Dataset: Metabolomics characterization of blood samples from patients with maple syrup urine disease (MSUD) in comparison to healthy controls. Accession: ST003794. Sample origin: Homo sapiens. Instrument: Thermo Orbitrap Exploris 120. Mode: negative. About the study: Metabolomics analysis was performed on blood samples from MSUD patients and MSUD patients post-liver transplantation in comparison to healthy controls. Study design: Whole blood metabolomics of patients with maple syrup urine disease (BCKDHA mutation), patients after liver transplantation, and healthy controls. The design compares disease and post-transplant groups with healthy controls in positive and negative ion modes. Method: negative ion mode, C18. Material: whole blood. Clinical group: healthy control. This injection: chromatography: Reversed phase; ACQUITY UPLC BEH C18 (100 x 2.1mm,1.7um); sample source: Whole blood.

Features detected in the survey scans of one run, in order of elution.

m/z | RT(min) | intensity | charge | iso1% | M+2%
450.315 | 2.28 | 5.3e4 | - | - | -
171.103 | 2.28 | 6.6e5 | 1 | 10 | -
870.614 | 2.28 | 2.3e5 | - | - | -
433.257 | 2.28 | 1.8e5 | 1 | 34 | -
157.123 | 2.28 | 1.7e5 | - | - | -
802.597 | 2.28 | 1.3e5 | - | - | -
432.261 | 2.28 | 8.8e4 | - | - | -
408.252 | 2.28 | 7.2e4 | - | - | -
115.040 | 2.28 | 5.2e4 | - | - | -
117.021 | 2.28 | 5.1e4 | - | - | -
597.305 | 2.29 | 2.4e5 | - | - | -
671.268 | 2.29 | 1.8e5 | 1 | 42 | -
381.247 | 2.29 | 1.6e5 | - | - | -
383.242 | 2.29 | 1.1e5 | - | - | -
129.056 | 2.29 | 6.5e4 | - | - | -
128.960 | 2.29 | 5.7e4 | - | - | -
493.354 | 2.29 | 5.3e4 | - | - | -
804.612 | 2.29 | 5.3e4 | - | - | -
239.202 | 2.29 | 1.6e5 | - | - | -
415.322 | 2.29 | 1.3e5 | - | - | -
439.343 | 2.29 | 9.9e4 | - | - | -
431.317 | 2.30 | 1.8e5 | 1 | 31 | -
392.292 | 2.30 | 6.3e5 | - | - | -
347.226 | 2.30 | 6.1e5 | 1 | 19 | -
496.268 | 2.30 | 3.4e5 | 1 | 30 | -
596.526 | 2.30 | 2.0e5 | - | - | -
598.308 | 2.30 | 8.8e4 | - | - | -
157.087 | 2.30 | 8.1e4 | - | - | -
431.193 | 2.30 | 5.6e4 | - | - | -
201.042 | 2.30 | 5.2e4 | - | - | -
378.242 | 2.31 | 5.3e5 | 1 | 23 | -
509.289 | 2.31 | 1.2e5 | - | - | -
590.347 | 2.31 | 1.0e5 | - | - | -
293.249 | 2.31 | 9.2e4 | - | - | -
561.251 | 2.31 | 6.6e4 | - | - | -
751.434 | 2.31 | 5.8e4 | - | - | -
604.363 | 2.31 | 4.8e5 | 1 | 38 | -
394.263 | 2.31 | 3.4e5 | - | - | -
480.273 | 2.31 | 2.8e5 | 1 | 26 | -
509.385 | 2.31 | 6.6e4 | - | - | -
788.544 | 2.32 | 3.4e5 | 1 | 49 | 16
502.294 | 2.32 | 3.1e5 | 1 | 31 | -
353.216 | 2.32 | 2.6e5 | - | - | -
381.232 | 2.32 | 2.3e5 | - | - | -
788.507 | 2.32 | 2.2e5 | 1 | 47 | -
506.289 | 2.32 | 1.9e5 | 1 | 34 | -
438.262 | 2.32 | 1.7e5 | - | - | -
205.014 | 2.32 | 1.0e5 | - | - | -
449.327 | 2.32 | 7.7e4 | - | - | -
592.326 | 2.32 | 6.2e4 | - | - | -
478.259 | 2.32 | 3.6e5 | - | - | -
854.592 | 2.32 | 3.5e5 | - | - | -
859.535 | 2.32 | 1.9e5 | - | - | -
515.189 | 2.32 | 1.5e5 | - | - | -
419.317 | 2.32 | 9.5e4 | - | - | -
451.240 | 2.32 | 8.2e4 | - | - | -
816.570 | 2.32 | 7.4e4 | - | - | -
535.401 | 2.32 | 7.4e4 | - | - | -
856.599 | 2.32 | 6.7e4 | - | - | -
415.264 | 2.32 | 4.8e5 | 1 | 24 | -
489.278 | 2.32 | 3.8e5 | 1 | 29 | -
431.226 | 2.32 | 1.1e5 | - | - | -
367.244 | 2.32 | 7.6e4 | - | - | -
494.289 | 2.33 | 3.9e5 | 1 | 27 | -
285.244 | 2.33 | 2.0e5 | - | - | -
395.265 | 2.33 | 8.0e4 | - | - | -
650.404 | 2.33 | 7.6e4 | - | - | -
507.273 | 2.33 | 7.1e4 | - | - | -
801.548 | 2.33 | 6.1e4 | - | - | -
174.002 | 2.33 | 5.7e4 | - | - | -
354.219 | 2.33 | 5.4e4 | - | - | -
265.217 | 2.33 | 5.1e4 | - | - | -
409.236 | 2.33 | 3.6e5 | 1 | 24 | -
504.275 | 2.33 | 1.5e5 | - | - | -
463.343 | 2.33 | 1.3e5 | - | - | -
425.258 | 2.33 | 1.2e5 | - | - | -
594.341 | 2.33 | 1.1e5 | - | - | -
421.280 | 2.33 | 8.2e4 | - | - | -
381.260 | 2.33 | 7.2e4 | - | - | -
173.118 | 2.33 | 5.4e4 | - | - | -
607.474 | 2.34 | 3.7e5 | 1 | 40 | -
385.236 | 2.34 | 3.0e5 | 1 | 28 | -
423.273 | 2.34 | 1.3e5 | - | - | -
371.220 | 2.34 | 1.1e5 | - | - | -
460.283 | 2.34 | 8.7e4 | - | - | -
395.317 | 2.34 | 5.8e4 | - | - | -
713.352 | 2.34 | 5.6e4 | - | - | -
358.242 | 2.34 | 6.2e5 | 1 | 21 | -
833.519 | 2.34 | 5.5e5 | - | - | -
664.420 | 2.34 | 2.7e5 | 1 | 49 | -
520.305 | 2.34 | 2.2e5 | 1 | 26 | -
441.279 | 2.34 | 2.0e5 | - | - | -
635.508 | 2.34 | 1.9e5 | 1 | 62 | -
321.211 | 2.34 | 1.5e5 | - | - | -
388.211 | 2.34 | 1.3e5 | - | - | -
339.233 | 2.34 | 1.1e5 | - | - | -
787.496 | 2.34 | 1.0e5 | - | - | -
433.333 | 2.34 | 9.8e4 | - | - | -
630.378 | 2.34 | 9.7e4 | - | - | -
351.221 | 2.34 | 9.6e4 | - | - | -
649.523 | 2.34 | 9.4e4 | 1 | 49 | -
939.530 | 2.34 | 7.5e4 | 1 | 62 | -
479.195 | 2.34 | 7.0e4 | - | - | -
142.975 | 2.34 | 6.7e4 | - | - | -
641.091 | 2.34 | 6.3e4 | - | - | -
794.567 | 2.34 | 6.1e4 | - | - | -
822.614 | 2.34 | 5.7e4 | - | - | -
417.322 | 2.34 | 5.3e4 | - | - | -
411.348 | 2.34 | 5.1e4 | - | - | -
869.611 | 2.35 | 6.9e5 | - | - | -
450.263 | 2.35 | 3.2e5 | 1 | 24 | -
380.257 | 2.35 | 2.6e5 | - | - | -
353.306 | 2.35 | 2.0e5 | 1 | 23 | -
860.538 | 2.35 | 1.1e5 | - | - | -
412.343 | 2.35 | 1.1e5 | - | - | -
407.265 | 2.35 | 1.0e5 | - | - | -
469.284 | 2.35 | 8.8e4 | - | - | -
871.582 | 2.35 | 8.0e4 | - | - | -
333.226 | 2.35 | 6.3e4 | - | - | -
71.014 | 2.35 | 5.3e4 | - | - | -
309.205 | 2.35 | 5.1e4 | - | - | -
351.291 | 2.35 | 2.9e5 | 1 | 24 | -
398.328 | 2.35 | 1.2e5 | - | - | -
465.282 | 2.35 | 5.9e4 | - | - | -
748.529 | 2.35 | 5.3e4 | - | - | -
458.349 | 2.36 | 4.8e5 | 1 | 25 | -
360.193 | 2.36 | 1.2e5 | - | - | -
444.333 | 2.36 | 1.2e5 | - | - | -
421.299 | 2.36 | 1.0e5 | - | - | -
353.343 | 2.36 | 9.8e4 | - | - | -
508.328 | 2.36 | 9.4e4 | - | - | -
777.553 | 2.36 | 7.2e4 | - | - | -
143.991 | 2.36 | 7.1e4 | - | - | -
552.295 | 2.36 | 6.1e4 | - | - | -
492.362 | 2.36 | 6.0e4 | - | - | -
445.332 | 2.36 | 6.0e5 | - | - | -
435.252 | 2.36 | 1.6e5 | - | - | -
435.273 | 2.36 | 1.2e5 | - | - | -
282.252 | 2.37 | 2.5e5 | - | - | -
815.564 | 2.37 | 2.0e5 | - | - | -
421.332 | 2.37 | 1.2e5 | - | - | -
484.365 | 2.37 | 6.0e5 | 1 | 27 | -
239.060 | 2.37 | 4.7e5 | - | - | -
470.349 | 2.37 | 1.5e5 | 1 | 31 | -
600.412 | 2.37 | 1.2e5 | - | - | -
422.268 | 2.37 | 8.4e4 | - | - | -
606.341 | 2.37 | 5.8e4 | - | - | -
223.028 | 2.37 | 1.7e5 | - | - | -
313.079 | 2.37 | 1.5e5 | - | - | -
670.394 | 2.37 | 1.1e5 | - | - | -
690.604 | 2.37 | 1.1e5 | - | - | -
227.015 | 2.37 | 8.3e4 | - | - | -
424.343 | 2.37 | 6.7e4 | - | - | -
467.374 | 2.38 | 6.8e5 | 1 | 31 | -
684.409 | 2.38 | 1.5e5 | 1 | 51 | -
306.135 | 2.38 | 1.2e5 | - | - | -
115.021 | 2.38 | 1.1e5 | - | - | -
583.474 | 2.38 | 1.1e5 | - | - | -
240.059 | 2.38 | 7.4e4 | - | - | -
165.041 | 2.38 | 6.0e4 | - | - | -
68.002 | 2.38 | 5.5e4 | - | - | -
361.236 | 2.38 | 3.0e5 | - | - | -
464.278 | 2.38 | 2.8e5 | - | - | -
774.566 | 2.38 | 2.4e5 | 1 | 34 | -
319.228 | 2.38 | 1.5e5 | - | - | -
611.508 | 2.38 | 1.4e5 | - | - | -
626.277 | 2.38 | 1.4e5 | 1 | 54 | -
800.544 | 2.38 | 1.2e5 | - | - | -
359.246 | 2.38 | 9.9e4 | - | - | -
410.328 | 2.38 | 9.2e4 | - | - | -
518.289 | 2.38 | 8.8e4 | - | - | -
752.559 | 2.38 | 8.6e4 | - | - | -
383.317 | 2.38 | 8.4e4 | - | - | -
457.365 | 2.38 | 5.9e4 | - | - | -
385.257 | 2.39 | 7.3e5 | 1 | 19 | -
636.350 | 2.39 | 5.3e5 | - | - | -
384.261 | 2.39 | 3.6e5 | - | - | -
582.342 | 2.39 | 2.8e5 | - | - | -
559.473 | 2.39 | 2.0e5 | 1 | 53 | -
341.250 | 2.39 | 1.9e5 | - | - | -
728.560 | 2.39 | 1.6e5 | - | - | -
69.808 | 2.39 | 1.5e5 | - | - | -
652.383 | 2.39 | 1.3e5 | - | - | -
325.239 | 2.39 | 1.3e5 | - | - | -
413.291 | 2.39 | 1.3e5 | - | - | -
490.294 | 2.39 | 1.1e5 | - | - | -
625.523 | 2.39 | 9.7e4 | - | - | -
568.326 | 2.39 | 9.3e4 | - | - | -
510.284 | 2.39 | 8.8e4 | - | - | -
634.373 | 2.39 | 8.1e4 | - | - | -
868.497 | 2.39 | 8.0e4 | - | - | -
584.357 | 2.39 | 7.8e4 | 1 | 57 | -
638.368 | 2.39 | 7.8e4 | - | - | -
395.247 | 2.39 | 5.5e4 | - | - | -
673.482 | 2.39 | 5.4e4 | - | - | -
810.524 | 2.39 | 5.3e4 | - | - | -
557.321 | 2.39 | 7.2e5 | 1 | 27 | -
947.611 | 2.39 | 2.5e5 | 1 | 57 | -
530.302 | 2.39 | 2.4e5 | - | - | -
792.555 | 2.39 | 2.4e5 | 1 | 56 | -
763.597 | 2.39 | 2.2e5 | - | - | -
736.493 | 2.39 | 2.0e5 | - | - | -
511.401 | 2.39 | 1.8e5 | - | - | -
446.336 | 2.39 | 1.8e5 | - | - | -
638.331 | 2.39 | 1.6e5 | - | - | -
736.528 | 2.39 | 1.5e5 | - | - | -
652.323 | 2.39 | 1.3e5 | - | - | -
481.354 | 2.39 | 1.2e5 | - | - | -
666.362 | 2.39 | 1.2e5 | - | - | -
133.031 | 2.39 | 1.2e5 | - | - | -
731.307 | 2.39 | 1.2e5 | - | - | -
381.338 | 2.39 | 1.0e5 | - | - | -
399.274 | 2.39 | 9.2e4 | - | - | -
455.195 | 2.39 | 7.9e4 | - | - | -
690.399 | 2.39 | 7.5e4 | - | - | -
749.581 | 2.39 | 7.2e4 | - | - | -
117.020 | 2.39 | 6.8e4 | - | - | -
257.240 | 2.39 | 6.8e4 | - | - | -
646.373 | 2.39 | 6.4e4 | - | - | -
496.286 | 2.39 | 5.5e4 | - | - | -
504.310 | 2.40 | 2.5e5 | - | - | -
534.282 | 2.40 | 1.6e5 | - | - | -
827.564 | 2.40 | 1.4e5 | - | - | -
495.273 | 2.40 | 1.4e5 | - | - | -
622.372 | 2.40 | 1.3e5 | - | - | -
662.366 | 2.40 | 1.1e5 | - | - | -
648.388 | 2.40 | 9.7e4 | - | - | -
565.447 | 2.40 | 8.8e4 | - | - | -
285.207 | 2.40 | 7.1e4 | - | - | -
803.600 | 2.40 | 6.3e4 | - | - | -
638.308 | 2.40 | 6.2e4 | - | - | -
389.283 | 2.40 | 2.1e5 | 1 | 34 | 48
637.354 | 2.40 | 1.8e5 | - | - | -
328.232 | 2.40 | 1.4e5 | - | - | -
448.351 | 2.40 | 1.3e5 | - | - | -
513.416 | 2.40 | 1.1e5 | - | - | -
730.309 | 2.40 | 9.0e4 | - | - | -
648.351 | 2.40 | 8.2e4 | - | - | -
553.206 | 2.40 | 6.4e4 | - | - | -
113.070 | 2.40 | 6.1e4 | - | - | -
425.327 | 2.40 | 5.9e4 | - | - | -
531.373 | 2.40 | 5.7e4 | - | - | -
196.025 | 2.40 | 5.5e4 | - | - | -
165.040 | 2.40 | 5.2e4 | - | - | -
116.921 | 2.40 | 5.2e4 | - | - | -
591.463 | 2.41 | 3.6e5 | 1 | 44 | -
608.357 | 2.41 | 1.6e5 | 1 | 36 | -
532.305 | 2.41 | 1.4e5 | - | - | -
506.325 | 2.41 | 9.6e4 | - | - | -
578.219 | 2.41 | 8.7e4 | - | - | -
235.979 | 2.41 | 7.9e4 | - | - | -
173.046 | 2.41 | 7.5e4 | - | - | -
725.532 | 2.41 | 7.2e4 | - | - | -
683.101 | 2.41 | 6.8e4 | - | - | -
563.335 | 2.41 | 6.6e4 | - | - | -
842.483 | 2.41 | 1.5e5 | - | - | -
560.297 | 2.41 | 1.2e5 | - | - | -
921.498 | 2.41 | 1.1e5 | - | - | -
552.204 | 2.41 | 1.1e5 | - | - | -
824.472 | 2.41 | 7.9e4 | - | - | -
805.439 | 2.41 | 7.0e4 | - | - | -
646.188 | 2.41 | 5.4e4 | - | - | -
151.023 | 2.41 | 5.2e4 | - | - | -
315.254 | 2.41 | 2.2e5 | - | - | -
742.444 | 2.41 | 1.6e5 | - | - | -
553.484 | 2.41 | 1.0e5 | - | - | -
775.597 | 2.41 | 9.9e4 | - | - | -
610.373 | 2.41 | 9.7e4 | - | - | -
343.266 | 2.41 | 9.6e4 | - | - | -
477.359 | 2.41 | 8.2e4 | - | - | -
696.373 | 2.41 | 7.6e4 | - | - | -
774.545 | 2.42 | 7.2e5 | 1 | 51 | -
333.265 | 2.42 | 5.4e5 | 1 | 22 | -
729.383 | 2.42 | 1.8e5 | 1 | 33 | -
524.277 | 2.42 | 1.7e5 | - | - | -
319.249 | 2.42 | 1.4e5 | - | - | -
372.258 | 2.42 | 9.8e4 | - | - | -
737.496 | 2.42 | 9.1e4 | - | - | -
346.177 | 2.42 | 6.7e4 | - | - | -
367.244 | 2.42 | 6.6e4 | - | - | -
555.442 | 2.42 | 5.5e4 | - | - | -
680.415 | 2.42 | 1.3e5 | - | - | -
405.284 | 2.42 | 9.0e4 | - | - | -
273.979 | 2.42 | 8.7e4 | - | - | -
564.344 | 2.42 | 8.7e4 | - | - | -
576.331 | 2.42 | 8.6e4 | - | - | -
579.350 | 2.42 | 7.6e4 | - | - | -
482.756 | 2.42 | 6.2e4 | - | - | -
173.955 | 2.42 | 5.5e4 | - | - | -
707.595 | 2.43 | 1.7e5 | - | - | -
530.370 | 2.43 | 1.1e5 | - | - | -
608.320 | 2.43 | 1.0e5 | - | - | -
409.332 | 2.43 | 6.2e4 | - | - | -
826.561 | 2.43 | 3.0e5 | - | - | -
602.428 | 2.43 | 1.4e5 | - | - | -
327.291 | 2.43 | 1.3e5 | - | - | -
772.513 | 2.43 | 1.0e5 | - | - | -
66.591 | 2.43 | 8.9e4 | - | - | -
636.388 | 2.43 | 7.7e4 | - | - | -
860.493 | 2.43 | 6.8e4 | - | - | -
481.301 | 2.43 | 6.8e4 | - | - | -
609.473 | 2.43 | 6.4e4 | - | - | -
737.532 | 2.43 | 6.1e4 | - | - | -
447.348 | 2.44 | 3.3e5 | - | - | -
359.280 | 2.44 | 2.4e5 | 1 | 30 | -
493.390 | 2.44 | 2.2e5 | 1 | 43 | -
390.268 | 2.44 | 1.1e5 | - | - | -
697.357 | 2.44 | 1.0e5 | - | - | -
492.362 | 2.44 | 7.7e4 | - | - | -
397.332 | 2.44 | 7.2e4 | - | - | -
345.265 | 2.44 | 6.9e4 | - | - | -
96.020 | 2.44 | 6.5e4 | - | - | -
457.317 | 2.44 | 6.3e4 | - | - | -
250.145 | 2.44 | 6.0e4 | - | - | -
589.447 | 2.44 | 5.8e4 | - | - | -
295.264 | 2.44 | 5.3e5 | - | - | -
538.352 | 2.44 | 4.0e5 | 1 | 46 | -
640.347 | 2.44 | 2.7e5 | 1 | 38 | -
623.339 | 2.44 | 1.7e5 | - | - | -
706.394 | 2.44 | 1.1e5 | - | - | -
605.366 | 2.44 | 6.6e4 | - | - | -
726.456 | 2.44 | 6.4e4 | - | - | -
123.902 | 2.44 | 5.5e4 | - | - | -
592.362 | 2.45 | 1.1e5 | - | - | -
708.598 | 2.45 | 9.9e4 | - | - | -
760.449 | 2.45 | 6.9e4 | - | - | -
407.301 | 2.45 | 6.6e4 | - | - | -
905.503 | 2.45 | 6.5e4 | 1 | 81 | -
844.498 | 2.45 | 2.5e5 | 1 | 49 | -
725.389 | 2.45 | 2.5e5 | 1 | 41 | -
508.282 | 2.45 | 2.3e5 | - | - | -
161.022 | 2.45 | 1.4e5 | - | - | -
740.472 | 2.45 | 1.2e5 | 1 | 48 | -
161.914 | 2.45 | 1.2e5 | - | - | -
624.225 | 2.45 | 9.2e4 | - | - | -
786.469 | 2.45 | 8.6e4 | - | - | -
622.336 | 2.46 | 4.3e5 | - | - | -
546.282 | 2.46 | 3.2e5 | 1 | 30 | -
721.482 | 2.46 | 1.4e5 | - | - | -
536.209 | 2.46 | 1.1e5 | - | - | -
508.350 | 2.46 | 1.0e5 | - | - | -
562.255 | 2.46 | 1.0e5 | - | - | -
518.287 | 2.46 | 9.9e4 | - | - | -
301.217 | 2.46 | 8.8e4 | - | - | -
822.613 | 2.46 | 8.4e4 | 1 | 51 | -
556.386 | 2.46 | 7.4e4 | - | - | -
200.859 | 2.46 | 5.4e4 | - | - | -
640.241 | 2.46 | 2.0e5 | 1 | 50 | 37
789.445 | 2.46 | 1.0e5 | 1 | 63 | -
550.315 | 2.46 | 8.5e4 | - | - | -
134.895 | 2.46 | 5.9e5 | - | - | -
473.364 | 2.46 | 2.2e5 | 1 | 36 | -
606.378 | 2.46 | 2.1e5 | 1 | 32 | -
538.315 | 2.46 | 1.2e5 | - | - | -
510.344 | 2.46 | 7.9e4 | - | - | -
520.409 | 2.46 | 7.0e4 | - | - | -
203.946 | 2.46 | 5.4e4 | - | - | -
536.359 | 2.46 | 5.3e4 | - | - | -
695.466 | 2.47 | 4.3e5 | 1 | 42 | -
594.342 | 2.47 | 1.2e5 | - | - | -
296.268 | 2.47 | 8.5e4 | - | - | -
516.310 | 2.47 | 8.2e4 | - | - | -
752.560 | 2.47 | 7.4e4 | - | - | -
776.600 | 2.47 | 5.3e4 | - | - | -
745.550 | 2.47 | 4.9e5 | 1 | 41 | 12
136.892 | 2.47 | 1.9e5 | - | - | -
682.394 | 2.47 | 1.9e5 | 1 | 42 | -
517.390 | 2.47 | 1.6e5 | - | - | -
479.284 | 2.47 | 1.3e5 | - | - | -
560.336 | 2.47 | 1.2e5 | - | - | -
762.541 | 2.47 | 1.0e5 | - | - | -
135.895 | 2.47 | 7.1e4 | - | - | -
857.501 | 2.47 | 6.7e4 | - | - | -
632.393 | 2.47 | 6.3e4 | - | - | -
109.016 | 2.47 | 5.8e4 | - | - | -
719.535 | 2.48 | 2.8e5 | 1 | 40 | -
818.482 | 2.48 | 2.2e5 | - | - | -
569.366 | 2.48 | 2.0e5 | - | - | -
562.352 | 2.48 | 1.5e5 | - | - | -
84.397 | 2.48 | 7.3e4 | - | - | -
740.515 | 2.48 | 7.1e4 | - | - | -
594.378 | 2.48 | 8.6e4 | - | - | -
444.298 | 2.48 | 7.7e4 | - | - | -
843.485 | 2.48 | 6.3e4 | - | - | -
417.322 | 2.48 | 6.1e4 | - | - | -
644.394 | 2.48 | 6.0e4 | - | - | -
530.325 | 2.48 | 5.7e4 | - | - | -
534.320 | 2.48 | 5.1e4 | - | - | -
769.549 | 2.48 | 5.1e4 | - | - | -
890.593 | 2.49 | 1.1e5 | - | - | -
511.304 | 2.49 | 8.0e4 | - | - | -
499.379 | 2.49 | 6.8e4 | - | - | -
220.960 | 2.49 | 5.6e4 | - | - | -
506.291 | 2.49 | 2.9e5 | 1 | 26 | -
466.294 | 2.49 | 2.1e5 | 1 | 37 | -
491.338 | 2.49 | 2.1e5 | 1 | 30 | -
704.620 | 2.49 | 1.8e5 | 1 | 65 | -
477.322 | 2.49 | 8.7e4 | - | - | -
543.220 | 2.49 | 7.7e4 | - | - | -
437.364 | 2.49 | 5.1e4 | - | - | -
